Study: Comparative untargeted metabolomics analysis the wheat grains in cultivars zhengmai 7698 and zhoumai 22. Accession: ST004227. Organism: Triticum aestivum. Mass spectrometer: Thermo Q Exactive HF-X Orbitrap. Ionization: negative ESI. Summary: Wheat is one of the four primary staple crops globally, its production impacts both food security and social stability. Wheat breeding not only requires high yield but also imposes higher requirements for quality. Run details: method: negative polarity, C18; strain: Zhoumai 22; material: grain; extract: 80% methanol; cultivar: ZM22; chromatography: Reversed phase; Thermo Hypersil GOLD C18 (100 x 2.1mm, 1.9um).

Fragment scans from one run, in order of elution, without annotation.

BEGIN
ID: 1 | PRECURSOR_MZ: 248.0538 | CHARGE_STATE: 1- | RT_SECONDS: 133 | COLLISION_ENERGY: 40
m/e, Abundance %
53.8972, 14
61.0901, 17
96.9591, 78
106.9015, 18
128.0353, 56
180.0663, 100
185.1952, 15
202.0491, 23
217.2469, 25
219.2171, 20
219.2406, 35
219.2616, 38
END

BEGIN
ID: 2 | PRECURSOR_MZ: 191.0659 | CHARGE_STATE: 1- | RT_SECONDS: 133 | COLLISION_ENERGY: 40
m/e, Abundance %
57.0334, 4
67.0177, 2
85.0283, 21
87.0076, 39
111.0076, 100
129.0182, 7
173.0086, 3
END

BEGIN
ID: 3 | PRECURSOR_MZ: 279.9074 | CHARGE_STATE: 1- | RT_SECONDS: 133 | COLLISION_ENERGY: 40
m/e, Abundance %
103.9198, 55
110.0781, 25
120.1069, 25
122.8943, 100
160.1859, 31
262.2720, 28
END

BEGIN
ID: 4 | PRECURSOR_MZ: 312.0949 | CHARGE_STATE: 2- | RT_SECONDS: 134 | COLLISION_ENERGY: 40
m/e, Abundance %
62.3826, 7
67.7960, 5
84.3536, 5
112.0121, 14
134.0462, 100
144.9780, 5
150.0561, 6
159.3258, 5
192.0223, 28
193.9830, 6
217.1801, 9
217.2058, 32
266.0915, 10
300.9718, 5
301.0036, 9
335.9177, 4
424.6439, 5
END

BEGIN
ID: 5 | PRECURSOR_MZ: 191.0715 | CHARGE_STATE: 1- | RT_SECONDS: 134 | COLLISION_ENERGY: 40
m/e, Abundance %
57.0334, 4
85.0283, 22
87.0076, 38
111.0076, 100
129.0183, 7
173.0085, 3
END

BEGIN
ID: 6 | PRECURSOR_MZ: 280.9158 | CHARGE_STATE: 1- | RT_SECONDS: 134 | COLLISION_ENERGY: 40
m/e, Abundance %
59.0127, 4
86.9688, 15
87.0074, 100
96.9591, 2
97.0263, 4
108.9902, 4
126.9888, 15
127.0013, 47
132.9151, 3
148.9822, 12
150.9997, 14
152.9810, 4
154.9961, 4
169.0128, 9
170.9907, 2
176.9036, 27
176.9771, 48
190.9926, 13
192.9741, 5
194.9901, 20
213.0009, 54
214.2207, 14
214.2471, 17
218.9905, 4
220.9700, 7
231.0020, 2
234.9827, 22
END

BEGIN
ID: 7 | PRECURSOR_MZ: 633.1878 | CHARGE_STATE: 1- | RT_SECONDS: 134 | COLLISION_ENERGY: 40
m/e, Abundance %
215.0607, 53
215.0875, 100
300.9693, 17
301.0049, 31
438.8434, 14
END

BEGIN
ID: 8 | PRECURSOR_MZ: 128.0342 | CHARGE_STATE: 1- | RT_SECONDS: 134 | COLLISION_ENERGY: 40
m/e, Abundance %
60.4891, 64
62.3628, 100
109.2579, 70
END

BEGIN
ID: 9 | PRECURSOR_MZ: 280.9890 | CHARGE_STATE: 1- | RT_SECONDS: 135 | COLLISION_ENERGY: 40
m/e, Abundance %
86.9689, 14
87.0076, 100
97.0268, 2
99.0062, 3
108.9910, 4
122.8929, 3
126.9894, 21
127.0018, 44
132.9159, 3
141.0072, 2
148.9824, 17
151.0003, 16
152.9818, 6
154.9969, 4
161.0464, 3
168.9978, 3
169.0111, 12
170.9909, 4
176.9040, 25
176.9774, 52
190.9930, 9
192.9748, 4
194.9904, 21
209.0055, 3
213.0013, 54
218.9924, 5
220.9706, 8
234.9833, 21
238.9822, 3
280.9899, 40
END

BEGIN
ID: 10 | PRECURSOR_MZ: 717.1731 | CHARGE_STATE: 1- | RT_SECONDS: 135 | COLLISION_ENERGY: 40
m/e, Abundance %
59.9952, 25
300.9757, 100
301.0165, 53
535.9156, 26
540.5667, 27
END

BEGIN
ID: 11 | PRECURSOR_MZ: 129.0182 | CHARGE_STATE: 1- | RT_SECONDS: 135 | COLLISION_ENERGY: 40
m/e, Abundance %
60.1522, 73
62.3965, 100
85.0285, 85
END

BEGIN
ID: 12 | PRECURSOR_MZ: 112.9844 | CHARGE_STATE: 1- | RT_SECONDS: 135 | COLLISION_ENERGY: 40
m/e, Abundance %
55.7393, 82
56.0981, 83
62.3512, 96
70.8151, 73
75.4966, 100
77.2312, 74
END

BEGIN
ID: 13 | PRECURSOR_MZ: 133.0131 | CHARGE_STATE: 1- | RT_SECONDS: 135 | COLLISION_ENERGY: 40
m/e, Abundance %
64.6107, 94
71.6821, 93
99.3172, 100
130.2517, 89
END

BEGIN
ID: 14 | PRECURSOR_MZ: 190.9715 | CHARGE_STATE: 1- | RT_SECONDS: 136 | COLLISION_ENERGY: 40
m/e, Abundance %
57.0334, 4
85.0283, 23
87.0076, 37
111.0076, 100
129.0183, 6
173.0086, 3
END

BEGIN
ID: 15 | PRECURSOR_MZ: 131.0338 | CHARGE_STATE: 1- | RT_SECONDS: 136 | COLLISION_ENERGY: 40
m/e, Abundance %
50.8722, 45
51.6029, 49
62.4549, 100
64.5019, 43
84.4218, 42
END

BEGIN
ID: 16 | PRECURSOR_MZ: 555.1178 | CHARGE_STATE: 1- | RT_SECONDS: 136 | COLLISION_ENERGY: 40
m/e, Abundance %
82.0921, 21
87.0082, 92
127.0010, 28
200.0842, 27
213.0040, 100
300.9726, 25
301.0053, 58
306.6650, 24
427.1241, 31
END

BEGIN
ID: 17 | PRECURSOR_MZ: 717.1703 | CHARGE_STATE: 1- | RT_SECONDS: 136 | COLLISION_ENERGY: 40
m/e, Abundance %
76.0635, 66
154.8107, 86
160.9653, 60
253.9952, 74
300.9783, 100
476.7250, 69
514.8823, 75
546.9906, 65
END

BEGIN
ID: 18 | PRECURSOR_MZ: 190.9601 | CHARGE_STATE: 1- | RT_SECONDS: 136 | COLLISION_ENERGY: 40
m/e, Abundance %
57.0334, 4
67.0178, 2
85.0283, 22
87.0076, 37
111.0077, 100
129.0183, 7
173.0085, 3
END

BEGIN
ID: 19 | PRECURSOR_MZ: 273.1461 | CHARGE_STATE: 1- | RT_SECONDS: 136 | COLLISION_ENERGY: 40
m/e, Abundance %
87.0080, 98
119.8902, 45
123.0151, 36
133.0156, 45
136.9858, 66
168.9470, 61
186.9580, 100
213.0032, 53
END

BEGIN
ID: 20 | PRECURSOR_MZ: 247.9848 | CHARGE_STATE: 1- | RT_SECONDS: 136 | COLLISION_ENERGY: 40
m/e, Abundance %
96.9590, 100
116.0723, 10
128.0259, 19
128.0359, 55
163.0405, 22
180.0657, 62
202.0496, 17
217.2574, 20
END

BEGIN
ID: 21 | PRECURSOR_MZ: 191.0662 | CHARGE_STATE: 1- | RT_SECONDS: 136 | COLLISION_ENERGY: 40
m/e, Abundance %
57.0334, 4
67.0178, 2
85.0283, 22
87.0076, 38
111.0076, 100
129.0183, 7
173.0085, 4
END

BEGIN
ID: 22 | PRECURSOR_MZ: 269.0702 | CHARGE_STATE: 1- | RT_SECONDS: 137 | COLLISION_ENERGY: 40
m/e, Abundance %
89.0060, 10
101.0071, 8
149.0281, 20
167.0372, 44
172.9774, 13
200.9733, 38
214.0878, 38
214.1136, 100
247.9638, 9
269.0699, 75
END

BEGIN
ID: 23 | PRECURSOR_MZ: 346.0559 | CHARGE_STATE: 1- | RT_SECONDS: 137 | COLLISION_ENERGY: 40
m/e, Abundance %
78.9580, 100
96.9688, 22
125.1657, 9
134.0465, 20
284.0763, 13
300.9940, 48
324.0610, 10
333.7430, 11
346.0559, 72
END

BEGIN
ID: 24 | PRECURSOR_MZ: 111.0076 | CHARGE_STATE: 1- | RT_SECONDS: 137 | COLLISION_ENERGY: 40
m/e, Abundance %
59.5474, 38
62.4228, 100
END

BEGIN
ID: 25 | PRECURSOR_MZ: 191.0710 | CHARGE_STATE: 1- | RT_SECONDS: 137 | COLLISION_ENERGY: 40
m/e, Abundance %
57.0334, 4
85.0283, 21
87.0076, 38
111.0076, 100
129.0183, 7
173.0082, 4
END

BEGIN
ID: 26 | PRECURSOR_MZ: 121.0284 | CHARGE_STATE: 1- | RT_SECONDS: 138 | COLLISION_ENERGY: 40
m/e, Abundance %
62.3945, 9
62.8461, 7
70.7755, 8
80.5354, 7
101.5521, 7
121.0283, 100
END

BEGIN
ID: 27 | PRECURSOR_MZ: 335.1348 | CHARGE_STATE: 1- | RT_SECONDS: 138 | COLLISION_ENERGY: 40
m/e, Abundance %
59.0131, 29
59.9667, 12
71.0129, 17
89.0239, 16
101.0240, 19
120.8593, 11
167.8118, 13
232.9899, 16
300.9773, 27
301.0118, 15
335.1355, 100
END

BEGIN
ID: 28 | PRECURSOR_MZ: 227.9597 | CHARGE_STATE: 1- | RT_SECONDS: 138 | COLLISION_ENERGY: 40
m/e, Abundance %
133.8396, 5
137.9654, 7
160.0626, 18
183.9698, 100
184.0191, 6
215.2059, 21
215.2325, 45
227.9619, 7
END

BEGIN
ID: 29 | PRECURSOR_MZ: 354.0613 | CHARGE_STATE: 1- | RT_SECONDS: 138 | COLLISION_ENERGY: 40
m/e, Abundance %
80.9647, 40
96.0533, 34
120.0708, 43
128.0345, 39
128.8864, 45
129.0845, 40
132.0865, 36
143.0464, 48
148.9957, 36
300.9990, 100
END

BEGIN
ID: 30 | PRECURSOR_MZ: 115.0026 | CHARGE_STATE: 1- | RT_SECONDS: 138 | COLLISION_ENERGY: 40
m/e, Abundance %
53.1094, 69
56.2016, 65
62.1119, 100
62.1430, 68
62.3534, 77
75.2688, 87
91.0989, 76
95.3981, 79
99.1894, 77
102.8043, 70
END
